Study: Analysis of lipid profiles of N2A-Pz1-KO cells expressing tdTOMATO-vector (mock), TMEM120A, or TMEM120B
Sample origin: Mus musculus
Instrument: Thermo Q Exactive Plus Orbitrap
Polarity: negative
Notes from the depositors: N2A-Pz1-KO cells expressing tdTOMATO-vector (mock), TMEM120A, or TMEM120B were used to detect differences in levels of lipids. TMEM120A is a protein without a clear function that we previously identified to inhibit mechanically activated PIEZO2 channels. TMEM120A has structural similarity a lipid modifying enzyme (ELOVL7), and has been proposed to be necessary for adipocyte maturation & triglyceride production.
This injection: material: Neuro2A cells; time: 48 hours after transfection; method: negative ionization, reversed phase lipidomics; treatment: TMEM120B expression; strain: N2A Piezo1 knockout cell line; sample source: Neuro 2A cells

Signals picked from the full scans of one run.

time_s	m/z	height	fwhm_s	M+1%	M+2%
776	373.313	1.3e6	10	23	-
776	821.556	7.1e5	12	42	14
776	393.298	7.3e5	9	27	-
776	353.342	6.9e5	17	27	-
776	223.020	4.4e5	15	-	-
777	808.514	5.4e5	28	-	-
777	311.295	2.4e7	10	22	2
777	786.531	4.7e6	14	49	-
777	810.531	2.0e6	12	55	10
777	912.571	1.2e6	12	-	-
777	417.320	6.4e5	10	-	-
777	647.466	5.9e5	12	39	12
779	365.342	8.1e5	15	29	-
780	858.531	4.4e5	10	-	-
781	837.552	2.7e6	13	-	-
781	367.358	2.0e6	14	26	-
783	836.549	4.4e6	14	-	-
783	801.567	2.0e6	13	-	-
783	673.483	1.2e6	12	42	9
783	847.574	8.2e5	12	41	14
783	399.329	5.4e5	10	22	-
783	337.311	1.1e7	11	25	-
783	843.588	1.6e6	9	47	15
783	823.599	4.1e5	8	-	-
783	443.336	4.0e5	10	-	-
784	761.584	2.0e7	10	47	12
784	746.535	7.0e5	13	44	-
784	867.583	5.2e5	17	30	-
785	871.574	1.9e6	11	51	16
785	664.419	4.2e5	17	39	-
786	875.568	9.8e5	15	60	-
786	969.572	5.2e5	16	56	-
786	887.568	1.7e7	14	51	-
786	866.579	1.2e6	19	-	-
787	846.551	1.4e6	9	44	11
787	945.573	6.0e5	9	51	-
787	764.547	2.0e7	11	48	12
787	863.569	1.7e7	12	50	15
787	749.537	6.1e5	11	-	-
788	699.498	8.3e5	16	-	-
788	826.562	4.7e5	18	46	21
788	824.604	1.5e6	11	-	-
790	812.547	1.9e6	17	54	-
790	796.655	2.3e6	11	46	13
790	913.583	1.3e6	12	52	-
790	758.582	8.3e5	10	47	12
790	825.607	7.0e5	11	-	-
791	723.498	6.2e5	14	-	-
791	363.327	1.5e6	11	-	-
791	736.493	5.2e5	15	-	-
792	571.469	4.1e5	13	-	-
792	775.552	5.2e6	11	43	10
793	788.547	2.1e7	15	47	-
793	568.495	1.3e6	8	49	-
793	381.374	6.8e5	15	32	-
793	787.599	6.3e5	12	-	-
794	325.311	1.6e6	10	26	4
796	748.950	4.3e5	11	91	-
796	838.564	2.2e6	18	52	-
797	851.625	4.8e5	13	-	-
798	790.562	3.7e7	13	46	12
798	889.584	1.2e7	16	52	-
798	872.566	1.7e6	13	49	-
798	852.579	5.9e5	17	51	18
799	850.621	9.1e5	13	-	-
799	766.519	4.8e5	13	-	-
800	790.279	9.7e6	14	31	-
800	793.537	4.8e5	17	-	-
800	766.235	1.3e6	15	31	-
800	595.513	8.3e5	12	-	-
800	852.296	6.6e5	10	43	11
801	778.563	8.3e5	13	45	15
801	862.338	4.3e5	12	-	-
802	594.510	2.0e6	12	-	-
802	761.957	4.4e5	14	78	-
803	898.581	9.7e5	12	54	19
803	792.285	5.6e5	14	-	-
804	816.577	2.0e7	16	49	13
806	750.568	4.8e6	11	-	-
806	597.484	1.1e6	8	43	9
806	802.561	1.0e6	21	-	-
807	915.599	9.4e5	15	53	-
807	570.466	8.6e5	8	-	-
807	752.575	5.4e5	11	23	-
807	585.485	5.4e5	8	42	-
807	501.416	6.8e5	10	35	-
807	536.356	6.2e5	10	-	-
808	811.622	8.6e6	11	46	13
808	840.580	3.5e6	14	55	-
808	814.562	2.9e6	17	51	-
808	688.494	2.9e6	14	41	11
808	849.590	1.1e6	14	43	-
808	582.510	7.2e5	11	55	-
808	803.566	5.6e5	18	-	-
808	725.514	5.4e5	12	52	-
808	793.253	5.3e5	15	26	-
808	768.231	4.3e5	15	-	-
808	311.169	9.5e5	15	-	-
808	852.273	4.7e5	11	34	40
808	558.466	4.2e5	9	36	30
